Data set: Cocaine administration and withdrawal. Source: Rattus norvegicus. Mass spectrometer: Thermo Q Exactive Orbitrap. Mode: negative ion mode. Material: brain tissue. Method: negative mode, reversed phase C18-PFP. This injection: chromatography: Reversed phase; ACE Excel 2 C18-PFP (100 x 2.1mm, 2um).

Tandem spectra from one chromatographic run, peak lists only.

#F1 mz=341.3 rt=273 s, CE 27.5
169.2 (1), 223.1 (100), 224.0 (3), 231.0 (1), 241.2 (4), 267.2 (3), 296.3 (2), 297.2 (18), 298.3 (19), 322.2 (1), 323.2 (6), 324.3 (2)

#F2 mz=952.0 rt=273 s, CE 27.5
845.7 (1), 919.1 (2), 920.4 (1), 925.3 (1), 926.1 (1), 929.4 (4), 930.0 (100), 936.5 (1)

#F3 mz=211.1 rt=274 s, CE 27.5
148.0 (2), 154.0 (100), 167.0 (44), 192.0 (2)

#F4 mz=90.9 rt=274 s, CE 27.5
59.0 (3), 71.0 (7), 88.9 (2), 91.0 (100)

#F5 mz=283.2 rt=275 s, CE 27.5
113.0 (17), 121.1 (9), 129.0 (40), 131.0 (11), 151.0 (11), 153.1 (50), 153.9 (8), 165.2 (6), 176.1 (6), 183.0 (14), 203.1 (14), 208.2 (21), 220.0 (7), 221.1 (42), 239.1 (89), 240.1 (20), 265.0 (100), 266.3 (17)

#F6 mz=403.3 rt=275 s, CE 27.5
143.2 (9), 179.1 (14), 223.1 (100), 224.1 (17), 301.3 (12), 314.2 (6), 323.1 (8), 329.3 (8), 334.9 (8), 343.7 (9), 358.3 (12), 359.2 (13), 360.2 (6), 361.6 (6), 370.1 (8), 384.3 (19), 385.1 (11), 386.2 (6)

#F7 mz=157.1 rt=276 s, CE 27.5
157.0 (100)

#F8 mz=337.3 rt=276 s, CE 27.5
154.0 (3), 276.3 (2), 292.2 (1), 293.2 (2), 319.2 (100), 320.1 (6)

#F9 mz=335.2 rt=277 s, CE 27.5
100.9 (4), 187.1 (18), 217.2 (4), 257.2 (17), 262.1 (3), 272.3 (7), 273.2 (26), 275.2 (49), 290.1 (8), 291.2 (6), 294.9 (100), 296.0 (3), 299.4 (3), 306.2 (3), 308.9 (3), 312.1 (5), 316.2 (12), 317.2 (44)

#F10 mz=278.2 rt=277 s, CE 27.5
234.2 (100), 235.1 (5)

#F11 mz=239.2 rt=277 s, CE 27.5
83.0 (3), 111.1 (2), 113.1 (2), 129.0 (67), 130.0 (1), 137.1 (3), 155.1 (3), 177.1 (3), 195.1 (12), 196.1 (2), 221.1 (100), 222.2 (6), 223.1 (2)

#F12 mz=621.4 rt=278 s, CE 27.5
233.2 (1), 305.3 (2), 487.3 (2), 535.5 (100), 536.5 (28), 559.4 (60), 560.4 (20), 576.7 (1), 577.5 (3), 578.4 (2), 603.4 (43), 604.4 (14)

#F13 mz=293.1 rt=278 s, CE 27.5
221.1 (39), 236.1 (100)

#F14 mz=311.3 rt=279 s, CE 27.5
249.2 (100), 250.2 (17), 267.2 (1), 293.2 (45), 294.3 (9)

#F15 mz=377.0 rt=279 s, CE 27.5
293.2 (3), 302.2 (3), 315.0 (100), 358.3 (2), 358.9 (7), 360.2 (2)

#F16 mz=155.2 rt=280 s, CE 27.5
111.0 (2), 113.0 (2), 126.8 (5), 136.3 (2), 136.9 (4), 139.0 (1), 141.1 (1), 146.0 (2), 155.2 (100)

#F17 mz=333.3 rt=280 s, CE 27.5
201.1 (1), 203.1 (6), 205.1 (8), 206.1 (1), 217.1 (5), 219.1 (2), 223.0 (1), 231.2 (2), 259.1 (4), 283.2 (5), 285.2 (60), 286.3 (12), 287.2 (100), 288.2 (19), 289.2 (1), 305.0 (1), 314.2 (2), 315.2 (6)

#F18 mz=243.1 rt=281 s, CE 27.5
125.0 (100), 169.0 (22)

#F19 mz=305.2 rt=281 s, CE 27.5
249.1 (3), 250.0 (2), 251.1 (3), 261.1 (5), 263.0 (4), 277.1 (100), 278.2 (18), 305.1 (3)

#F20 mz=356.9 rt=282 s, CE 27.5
177.1 (4), 181.3 (4), 189.1 (4), 215.2 (5), 241.1 (5), 243.3 (4), 253.3 (4), 269.2 (70), 279.3 (14), 295.2 (100), 311.4 (7), 312.6 (60), 313.3 (97), 314.2 (4), 321.2 (6), 338.5 (15), 339.3 (41), 340.1 (4)

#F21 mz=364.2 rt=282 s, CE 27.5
246.1 (100), 247.2 (11), 264.1 (4), 290.1 (13), 291.1 (3), 318.8 (3), 320.2 (92), 321.3 (11), 346.3 (1), 347.3 (2)

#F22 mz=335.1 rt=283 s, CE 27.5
149.1 (2), 165.2 (1), 193.2 (1), 239.2 (2), 271.3 (4), 273.2 (100), 274.2 (16), 288.2 (1), 291.2 (21), 292.3 (4), 294.9 (8), 299.2 (5), 300.1 (1), 315.3 (1), 317.2 (69), 318.3 (14)

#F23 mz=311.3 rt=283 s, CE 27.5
194.2 (1), 249.2 (100), 250.2 (16), 267.1 (3), 268.1 (2), 293.1 (45), 294.2 (10)

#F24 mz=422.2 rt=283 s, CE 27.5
124.0 (38), 150.9 (4), 203.0 (17), 229.0 (3), 232.0 (28), 232.9 (4), 256.2 (46), 257.2 (7), 314.1 (4), 316.2 (100), 317.2 (17), 377.2 (3), 378.2 (2), 394.3 (4), 404.3 (5), 405.1 (4), 406.3 (3), 407.1 (3)

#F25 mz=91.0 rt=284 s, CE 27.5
58.9 (3), 70.9 (6), 89.0 (4), 91.0 (100)

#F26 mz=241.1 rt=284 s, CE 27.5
98.9 (5), 113.2 (4), 116.1 (3), 123.0 (5), 141.0 (53), 142.2 (4), 143.0 (2), 170.0 (2), 185.0 (4), 195.1 (3), 196.1 (6), 197.0 (12), 205.3 (3), 211.2 (2), 223.0 (100), 224.2 (12), 225.1 (4), 241.3 (2)

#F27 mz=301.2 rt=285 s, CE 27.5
227.1 (100), 257.0 (2), 258.2 (2), 282.3 (1)

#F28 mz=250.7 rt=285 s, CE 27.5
136.9 (14), 138.2 (7), 151.1 (5), 178.2 (11), 179.1 (24), 187.0 (21), 188.8 (25), 197.0 (7), 204.9 (13), 206.2 (58), 207.0 (100), 210.2 (10), 223.1 (31), 232.2 (19), 233.0 (28), 234.1 (5), 235.5 (22), 236.2 (5)

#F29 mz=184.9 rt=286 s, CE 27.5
69.0 (8), 89.1 (62), 96.8 (12), 112.9 (8), 115.0 (37), 123.0 (14), 127.1 (9), 139.0 (18), 139.9 (11), 141.1 (96), 149.1 (12), 153.1 (19), 154.9 (11), 156.4 (17), 164.1 (10), 166.3 (11), 167.0 (100), 185.1 (87)

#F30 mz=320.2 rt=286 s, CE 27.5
274.3 (2), 276.1 (100), 277.1 (15)

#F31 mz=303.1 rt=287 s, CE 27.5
211.2 (1), 228.2 (3), 231.1 (100), 258.3 (1), 259.1 (18)

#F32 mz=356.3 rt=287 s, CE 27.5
162.0 (100), 219.2 (1), 263.1 (4), 276.1 (2), 311.0 (2), 312.1 (1), 313.2 (1), 325.1 (1), 337.3 (3), 338.2 (2)

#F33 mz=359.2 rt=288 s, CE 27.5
163.1 (2), 164.0 (2), 189.2 (2), 203.1 (6), 217.2 (4), 227.2 (1), 263.2 (1), 269.2 (1), 271.2 (10), 272.2 (2), 281.3 (4), 297.2 (100), 298.3 (21), 315.2 (71), 316.2 (16), 323.3 (4), 341.2 (43), 342.3 (10)

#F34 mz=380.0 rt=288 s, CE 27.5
347.9 (100)

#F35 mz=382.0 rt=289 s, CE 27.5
337.2 (2), 348.2 (4), 349.0 (28), 350.0 (100)

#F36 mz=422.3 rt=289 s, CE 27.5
123.9 (23), 150.9 (3), 202.9 (5), 231.1 (2), 232.0 (13), 233.1 (2), 256.1 (20), 257.1 (2), 314.2 (2), 316.1 (100), 317.2 (15), 378.1 (2), 392.5 (1), 394.3 (2), 404.2 (1), 406.2 (3), 407.2 (1)

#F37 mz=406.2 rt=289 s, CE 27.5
225.2 (2), 288.1 (35), 289.1 (2), 306.1 (3), 332.1 (26), 362.2 (100), 363.3 (3), 387.2 (1), 388.3 (1)

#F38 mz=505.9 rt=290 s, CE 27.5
325.3 (22), 343.3 (56), 399.1 (19), 400.9 (90), 417.4 (13), 429.3 (25), 430.2 (12), 431.3 (13), 432.3 (12), 443.1 (29), 444.2 (100), 461.1 (53), 462.2 (40), 469.1 (18), 473.3 (27), 479.9 (12), 487.6 (96), 488.8 (11)

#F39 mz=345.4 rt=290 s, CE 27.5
253.1 (2), 270.4 (1), 271.3 (7), 280.4 (50), 281.4 (100), 282.5 (59), 283.5 (8), 300.3 (3), 301.3 (3), 302.3 (1), 313.3 (5), 314.4 (2), 324.4 (15), 325.4 (37), 326.4 (21), 327.3 (4)

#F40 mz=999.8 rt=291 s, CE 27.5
980.4 (23), 982.6 (3), 985.5 (100), 986.1 (1)

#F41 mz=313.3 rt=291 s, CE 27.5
251.3 (100), 252.3 (15), 269.3 (1), 295.2 (51), 296.3 (8)

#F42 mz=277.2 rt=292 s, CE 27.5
205.1 (44), 206.2 (3), 221.2 (7), 233.1 (100), 234.2 (10)

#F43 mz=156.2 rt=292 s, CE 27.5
57.8 (2), 70.9 (2), 84.0 (4), 91.8 (2), 97.1 (2), 98.8 (5), 111.0 (28), 112.0 (8), 113.1 (15), 114.7 (4), 124.8 (3), 127.0 (9), 137.0 (27), 138.9 (9), 141.0 (5), 142.2 (2), 147.8 (3), 156.2 (100)

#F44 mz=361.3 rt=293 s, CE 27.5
245.2 (1), 297.2 (2), 299.2 (100), 300.3 (22), 317.3 (24), 318.4 (4), 325.2 (4), 343.2 (41), 344.3 (10)

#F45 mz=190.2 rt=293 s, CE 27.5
189.4 (6), 190.2 (100)

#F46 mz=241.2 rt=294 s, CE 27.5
83.1 (3), 85.0 (3), 111.0 (8), 129.0 (100), 130.1 (1), 137.2 (1), 139.1 (1), 155.1 (1), 184.2 (2), 195.2 (5), 197.1 (6), 205.1 (2), 221.1 (5), 223.1 (75), 224.1 (4)

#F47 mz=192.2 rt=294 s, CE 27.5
171.1 (4), 192.3 (100)

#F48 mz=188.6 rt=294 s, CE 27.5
169.2 (100), 171.2 (14)

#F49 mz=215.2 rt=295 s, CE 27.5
169.1 (33), 170.1 (5), 171.2 (3), 179.1 (6), 195.2 (5), 197.1 (100), 198.1 (13)

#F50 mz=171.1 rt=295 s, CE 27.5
127.0 (1), 153.1 (1), 171.0 (100)

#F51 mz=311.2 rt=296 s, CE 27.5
139.1 (5), 171.0 (12), 183.1 (1), 193.2 (5), 197.1 (2), 209.1 (3), 211.1 (8), 249.1 (3), 267.3 (20), 275.2 (3), 291.1 (1), 293.2 (100), 294.3 (8)

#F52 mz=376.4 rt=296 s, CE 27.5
234.1 (9), 257.3 (7), 301.2 (29), 302.2 (13), 305.3 (8), 311.1 (8), 313.3 (12), 314.1 (71), 317.2 (10), 331.3 (18), 332.3 (31), 338.9 (10), 340.5 (7), 343.2 (81), 357.2 (31), 358.2 (100), 359.4 (33), 360.3 (21)

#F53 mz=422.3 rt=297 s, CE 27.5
123.9 (43), 150.8 (4), 202.9 (21), 216.0 (2), 229.0 (4), 231.3 (3), 232.1 (22), 256.1 (30), 257.2 (4), 314.3 (5), 316.1 (100), 317.2 (14), 377.2 (2), 390.1 (2), 392.2 (4), 404.2 (2), 406.2 (5), 407.1 (3)

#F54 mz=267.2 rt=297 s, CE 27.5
85.1 (5), 121.2 (5), 155.0 (5), 157.1 (38), 167.2 (19), 169.0 (6), 179.2 (71), 180.1 (13), 181.1 (22), 182.2 (7), 204.4 (5), 205.2 (9), 209.1 (9), 222.2 (12), 223.1 (72), 224.3 (10), 247.8 (7), 249.2 (100)

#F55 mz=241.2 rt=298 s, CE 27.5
113.0 (20), 127.0 (100), 127.9 (6), 128.8 (9), 143.1 (4), 176.9 (3), 177.7 (6), 183.1 (4), 184.2 (44), 185.1 (3), 195.1 (8), 196.2 (4), 197.2 (20), 209.3 (4), 222.1 (4), 223.1 (22), 224.0 (7), 225.0 (7)

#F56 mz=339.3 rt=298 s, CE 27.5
183.1 (1), 221.1 (1), 237.2 (1), 253.2 (2), 265.2 (11), 277.2 (100), 278.3 (21), 294.2 (2), 295.3 (4), 321.2 (38), 322.3 (8)

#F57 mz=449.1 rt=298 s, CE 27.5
242.9 (20), 285.1 (4), 355.1 (8), 356.1 (2), 385.2 (100), 386.2 (22), 404.2 (5), 405.2 (3), 419.0 (2), 430.0 (1), 431.2 (11), 432.4 (2)

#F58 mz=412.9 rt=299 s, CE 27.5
368.9 (100)

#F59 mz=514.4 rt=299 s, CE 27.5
333.4 (1), 351.3 (1), 353.3 (8), 354.2 (2), 369.4 (1), 370.3 (1), 371.2 (3), 372.4 (1), 412.4 (2), 430.3 (1), 432.4 (1), 450.3 (1), 469.3 (1), 481.3 (1), 496.3 (8), 497.3 (3), 512.4 (1), 514.3 (100)

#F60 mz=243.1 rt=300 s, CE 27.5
82.9 (2), 97.0 (4), 99.1 (8), 125.1 (1), 127.0 (14), 141.1 (1), 143.2 (2), 158.1 (1), 197.1 (100), 198.2 (8), 199.2 (2), 207.1 (16), 212.9 (1), 223.1 (16), 224.2 (16), 225.1 (24), 226.2 (1), 243.2 (6)
